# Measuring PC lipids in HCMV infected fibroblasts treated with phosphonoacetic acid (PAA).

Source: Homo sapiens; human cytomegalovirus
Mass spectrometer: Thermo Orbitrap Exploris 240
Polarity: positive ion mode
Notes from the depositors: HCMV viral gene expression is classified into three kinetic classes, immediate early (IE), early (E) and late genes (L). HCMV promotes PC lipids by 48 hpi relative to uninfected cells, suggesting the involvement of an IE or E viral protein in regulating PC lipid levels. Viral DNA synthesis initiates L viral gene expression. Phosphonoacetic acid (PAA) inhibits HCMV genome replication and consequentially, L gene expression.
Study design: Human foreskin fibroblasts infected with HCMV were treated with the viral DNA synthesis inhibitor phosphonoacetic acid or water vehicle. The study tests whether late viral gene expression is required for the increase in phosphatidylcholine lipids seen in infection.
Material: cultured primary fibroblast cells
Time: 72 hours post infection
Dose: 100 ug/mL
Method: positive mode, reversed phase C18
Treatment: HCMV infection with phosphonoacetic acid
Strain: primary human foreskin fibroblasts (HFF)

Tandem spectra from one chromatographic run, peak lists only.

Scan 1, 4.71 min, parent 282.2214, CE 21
282.2218 / 1000, 225.9445 / 38, 204.9398 / 36, 91.0075 / 32, 83.8974 / 31

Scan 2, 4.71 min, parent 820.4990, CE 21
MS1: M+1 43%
820.4995 / 1000, 266.0590 / 109, 222.0642 / 91, 168.1254 / 79, 161.1681 / 94, 150.0010 / 104, 133.0863 / 151, 119.9161 / 92, 105.0699 / 301, 89.0598 / 201

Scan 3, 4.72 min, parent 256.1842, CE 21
256.1843 / 1000, 194.0094 / 144

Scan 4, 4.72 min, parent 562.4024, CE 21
562.4006 / 224, 384.2130 / 76, 368.0477 / 84, 270.9153 / 77, 88.1120 / 1000, 65.0074 / 71, 60.8884 / 79

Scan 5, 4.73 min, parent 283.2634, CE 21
283.2633 / 1000, 203.0853 / 328, 180.7964 / 56, 105.0911 / 59, 89.0596 / 88

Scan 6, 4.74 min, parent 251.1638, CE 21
251.1639 / 1000, 223.0750 / 89, 199.0813 / 65, 191.1119 / 56, 98.9843 / 109

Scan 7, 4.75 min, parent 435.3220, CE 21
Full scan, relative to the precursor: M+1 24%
339.2637 / 903, 200.2225 / 958, 117.0305 / 1000, 99.0724 / 898, 98.9841 / 862, 96.8540 / 877

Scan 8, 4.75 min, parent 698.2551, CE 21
698.2538 / 1000, 369.1220 / 492, 299.0610 / 215, 295.1026 / 347, 281.0514 / 215, 239.0941 / 440, 225.0428 / 273, 221.0846 / 415, 160.0688 / 205, 137.1080 / 177, 131.0541 / 156

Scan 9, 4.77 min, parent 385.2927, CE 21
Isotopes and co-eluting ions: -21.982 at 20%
385.2926 / 1000, 370.9333 / 22, 337.1807 / 20, 318.1358 / 21, 203.0856 / 107

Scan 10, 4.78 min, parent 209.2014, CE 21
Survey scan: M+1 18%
209.2011 / 1000, 202.0897 / 10, 190.0770 / 6, 149.0231 / 32, 127.8665 / 7, 107.9518 / 7, 69.0697 / 7

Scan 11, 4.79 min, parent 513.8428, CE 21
495.3179 / 390, 453.2350 / 1000, 216.9121 / 322, 176.7844 / 339

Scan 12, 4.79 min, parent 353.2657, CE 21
353.2662 / 1000, 320.1429 / 57, 113.9565 / 56, 86.0641 / 53, 85.0418 / 46, 80.9479 / 205

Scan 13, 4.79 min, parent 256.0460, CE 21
256.0461 / 1000, 194.0093 / 605, 88.0757 / 402

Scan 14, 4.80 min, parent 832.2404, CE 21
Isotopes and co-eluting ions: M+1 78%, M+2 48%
832.2397 / 1000, 672.0646 / 52, 586.7260 / 48, 559.5484 / 45, 437.2992 / 47, 429.0894 / 75, 415.0370 / 72, 359.0281 / 75, 355.0698 / 566, 299.0619 / 189, 281.0513 / 77, 248.9949 / 45, 239.0953 / 99, 225.0431 / 70, 221.0846 / 108, 203.0849 / 214, 154.0462 / 51, 149.0449 / 59

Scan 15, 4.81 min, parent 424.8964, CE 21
424.8977 / 488, 407.3416 / 167, 365.1935 / 226, 239.1494 / 300, 203.0859 / 728, 201.8925 / 140, 158.9642 / 1000, 133.0866 / 175, 123.0585 / 154, 71.9917 / 157, 67.0985 / 162, 64.9775 / 168

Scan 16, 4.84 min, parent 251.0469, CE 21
251.0467 / 1000, 203.0855 / 183, 173.9056 / 27, 126.8733 / 26, 98.9843 / 47, 77.9385 / 24, 58.0710 / 23

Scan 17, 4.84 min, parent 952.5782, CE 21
952.5807 / 1000, 500.9472 / 94, 496.0077 / 94, 435.0530 / 111, 373.7504 / 87, 320.3628 / 88, 320.2153 / 89, 253.0621 / 97, 203.0851 / 428, 192.0402 / 81, 105.0700 / 172

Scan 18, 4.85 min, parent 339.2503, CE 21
339.2506 / 1000, 322.3196 / 63, 199.1243 / 36, 167.1054 / 47, 126.9977 / 35, 111.0241 / 38

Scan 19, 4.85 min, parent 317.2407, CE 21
299.2584 / 226, 299.1621 / 219, 102.1276 / 1000, 101.0858 / 176, 87.0893 / 159, 60.0016 / 177

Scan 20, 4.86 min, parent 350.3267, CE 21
283.1987 / 900, 95.1288 / 899, 58.9315 / 1000, 54.0649 / 912

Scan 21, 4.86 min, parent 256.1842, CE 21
256.1843 / 1000, 203.0853 / 98, 194.0090 / 114, 88.0756 / 90

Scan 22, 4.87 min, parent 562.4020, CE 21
562.4025 / 245, 497.0645 / 72, 250.9483 / 73, 203.0849 / 337, 202.0664 / 135, 113.8671 / 73, 88.1120 / 1000, 74.9275 / 63

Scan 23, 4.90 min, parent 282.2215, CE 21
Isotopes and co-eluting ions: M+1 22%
282.2217 / 1000, 264.7843 / 26, 171.9360 / 27, 140.0255 / 31, 139.0040 / 27, 65.9988 / 29, 50.9338 / 24

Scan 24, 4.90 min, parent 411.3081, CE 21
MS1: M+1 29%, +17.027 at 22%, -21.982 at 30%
411.3078 / 1000, 252.4493 / 17, 243.3894 / 21, 226.5545 / 18, 149.2572 / 17, 136.1243 / 19, 130.8104 / 17, 102.2904 / 17, 69.3302 / 18, 62.1000 / 20

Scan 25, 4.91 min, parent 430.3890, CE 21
430.3886 / 1000, 360.0296 / 61, 311.2942 / 444, 158.9637 / 376, 132.1627 / 45, 98.9841 / 113, 64.9774 / 62

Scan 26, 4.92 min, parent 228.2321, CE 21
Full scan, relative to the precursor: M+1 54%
228.2320 / 1000, 168.1745 / 74, 117.9853 / 23, 84.9994 / 20, 84.9705 / 22, 55.8986 / 23

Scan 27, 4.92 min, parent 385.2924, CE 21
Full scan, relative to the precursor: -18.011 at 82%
385.2923 / 1000, 367.3371 / 119, 339.3467 / 77, 324.3264 / 73

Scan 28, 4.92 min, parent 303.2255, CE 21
237.1348 / 265, 102.1278 / 1000, 102.0993 / 205, 85.8757 / 227, 83.9817 / 221, 52.9361 / 247

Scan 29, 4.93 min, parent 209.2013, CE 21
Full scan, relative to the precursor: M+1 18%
209.2012 / 1000, 203.0859 / 30, 191.1798 / 6, 149.0234 / 34, 135.0808 / 11

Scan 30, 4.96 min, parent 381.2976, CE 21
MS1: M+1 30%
381.2978 / 1000, 303.2572 / 11, 186.1738 / 11, 60.0706 / 9

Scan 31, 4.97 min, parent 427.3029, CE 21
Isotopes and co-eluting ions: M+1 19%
427.3033 / 1000, 324.3273 / 16, 270.8551 / 12, 211.7748 / 12, 178.9936 / 13, 152.0180 / 11, 142.1030 / 12

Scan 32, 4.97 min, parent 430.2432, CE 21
430.2401 / 887, 360.0288 / 197, 311.2947 / 1000, 285.9156 / 158, 252.8655 / 128, 185.0220 / 126, 158.9642 / 778, 98.9843 / 217, 77.9853 / 115, 70.0506 / 118, 60.0808 / 175

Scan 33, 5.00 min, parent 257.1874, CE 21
257.2667 / 1000, 257.1882 / 36, 257.0490 / 5, 256.2635 / 48

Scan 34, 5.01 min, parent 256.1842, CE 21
256.1846 / 1000, 88.0756 / 183

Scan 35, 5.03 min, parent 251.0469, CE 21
251.0467 / 1000, 223.0748 / 33, 203.0850 / 94, 98.9843 / 37, 95.0030 / 20, 74.9774 / 24, 73.0285 / 19, 64.9422 / 21

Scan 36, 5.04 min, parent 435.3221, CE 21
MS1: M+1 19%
391.8550 / 901, 355.9379 / 958, 203.9486 / 769, 147.9802 / 868, 144.9592 / 1000, 81.9396 / 844, 53.8998 / 840

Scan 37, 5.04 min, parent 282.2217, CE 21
282.2217 / 1000, 264.8827 / 22, 239.0396 / 23, 226.1092 / 21, 215.9645 / 24, 81.8902 / 21, 50.9057 / 20

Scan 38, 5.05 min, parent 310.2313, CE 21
310.2309 / 1000, 226.9241 / 42, 207.1855 / 421, 203.0850 / 261, 125.1074 / 221

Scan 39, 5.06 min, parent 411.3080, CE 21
411.3077 / 1000, 322.0820 / 25, 168.6646 / 19, 140.3727 / 20, 134.6726 / 21, 90.4927 / 24, 83.6126 / 23, 83.2313 / 21, 71.3451 / 23, 53.8457 / 22

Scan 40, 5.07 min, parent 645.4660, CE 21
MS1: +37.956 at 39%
645.4654 / 1000, 569.2991 / 139, 539.7527 / 144, 526.2903 / 263, 286.8967 / 128, 215.0882 / 125, 203.0849 / 606

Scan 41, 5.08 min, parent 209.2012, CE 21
209.2012 / 1000, 203.0855 / 29, 174.0935 / 5, 167.0337 / 9, 149.0233 / 44, 136.1365 / 6, 135.0803 / 7

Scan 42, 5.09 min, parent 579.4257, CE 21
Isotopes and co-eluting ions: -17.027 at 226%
579.4260 / 1000, 570.9124 / 114, 501.9157 / 53, 457.3488 / 61, 306.9753 / 62, 295.7905 / 65, 263.8161 / 58, 261.8972 / 57, 202.0899 / 82, 201.7734 / 49, 179.9826 / 60, 177.1119 / 61, 133.0860 / 182

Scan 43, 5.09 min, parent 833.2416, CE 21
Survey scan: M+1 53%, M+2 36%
813.0916 / 207, 496.8776 / 200, 451.8947 / 197, 359.0284 / 214, 357.0669 / 311, 356.0704 / 439, 355.0708 / 647, 299.0623 / 291, 259.8915 / 200, 203.0856 / 1000, 172.8929 / 181, 150.0764 / 178

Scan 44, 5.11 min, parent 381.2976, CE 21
381.2982 / 1000, 226.9120 / 35, 156.9864 / 32, 131.0039 / 31, 100.8711 / 33, 92.8623 / 31, 91.0392 / 30

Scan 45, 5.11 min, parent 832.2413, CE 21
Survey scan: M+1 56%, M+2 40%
832.2385 / 1000, 815.2696 / 55, 793.7930 / 55, 429.0898 / 65, 415.0400 / 65, 359.0299 / 86, 355.0699 / 482, 348.7828 / 59, 341.0188 / 54, 299.0618 / 150, 281.0509 / 122, 268.8380 / 56, 239.0948 / 70, 225.0429 / 61, 221.0843 / 119, 184.0738 / 62, 149.0448 / 63, 148.1246 / 49

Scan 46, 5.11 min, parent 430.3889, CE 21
430.3886 / 1000, 311.2950 / 583, 271.2458 / 57, 208.9530 / 108, 203.0854 / 357, 198.0150 / 60, 158.9640 / 550, 98.9843 / 138, 91.0576 / 55, 60.0811 / 66

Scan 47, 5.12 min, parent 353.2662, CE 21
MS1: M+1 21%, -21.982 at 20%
353.2661 / 1000, 203.0860 / 9

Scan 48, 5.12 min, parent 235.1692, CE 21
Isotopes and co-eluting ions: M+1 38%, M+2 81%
235.1691 / 1000, 179.1066 / 16

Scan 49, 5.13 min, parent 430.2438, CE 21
430.2422 / 1000, 311.2942 / 758, 158.9639 / 650, 155.0556 / 103, 81.0884 / 103, 64.9774 / 93, 61.9584 / 113, 60.0807 / 258

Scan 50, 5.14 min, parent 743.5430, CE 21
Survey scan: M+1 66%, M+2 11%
625.0266 / 51, 598.3961 / 40, 596.4795 / 45, 568.1401 / 46, 413.2661 / 1000, 377.1136 / 42, 367.8517 / 40, 247.9996 / 44, 161.0060 / 41, 143.0926 / 40

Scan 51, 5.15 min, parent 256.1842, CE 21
256.1844 / 1000, 88.0757 / 136

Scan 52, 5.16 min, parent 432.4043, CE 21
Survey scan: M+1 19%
177.2993 / 908, 173.2382 / 896, 170.4765 / 945, 133.1442 / 879, 72.7281 / 976, 65.4906 / 951, 63.4695 / 914, 63.2990 / 1000, 60.6610 / 820

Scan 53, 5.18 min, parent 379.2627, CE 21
379.2597 / 1000, 337.9741 / 38, 303.7741 / 42, 298.2009 / 34, 274.9308 / 37, 240.0764 / 29, 202.0898 / 55, 162.9718 / 37

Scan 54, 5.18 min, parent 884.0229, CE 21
884.0263 / 1000, 875.5123 / 190, 751.1189 / 165, 748.0075 / 187, 528.2927 / 273, 428.2404 / 259, 401.2177 / 583, 313.2372 / 332, 273.1693 / 181, 264.2651 / 142, 259.8521 / 147, 201.1123 / 547, 178.0228 / 133

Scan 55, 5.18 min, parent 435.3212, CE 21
330.3358 / 897, 312.3171 / 1000, 199.0286 / 963, 120.1005 / 894, 104.0640 / 973

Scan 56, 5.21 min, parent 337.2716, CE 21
337.2721 / 1000, 190.8350 / 27

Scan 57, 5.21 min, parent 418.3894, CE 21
342.0148 / 876, 273.9500 / 788, 219.5270 / 847, 129.4520 / 831, 105.2178 / 897, 105.1456 / 881, 103.4311 / 997, 93.2064 / 830, 78.8342 / 1000, 74.2851 / 895, 68.5649 / 802

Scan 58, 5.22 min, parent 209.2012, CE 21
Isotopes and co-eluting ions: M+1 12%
209.2011 / 1000, 167.0338 / 7, 149.0233 / 40

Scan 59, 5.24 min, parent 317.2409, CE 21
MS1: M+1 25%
299.1608 / 244, 256.2557 / 200, 102.1278 / 1000

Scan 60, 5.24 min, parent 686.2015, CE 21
686.2014 / 1000, 655.2281 / 51, 643.7092 / 47, 563.4828 / 62, 515.0366 / 50, 479.1210 / 54, 431.0858 / 292, 430.0898 / 99, 429.0886 / 66, 359.0281 / 78, 357.0687 / 115, 356.0711 / 70, 355.0690 / 69, 299.0604 / 48, 271.2251 / 57, 270.8723 / 51
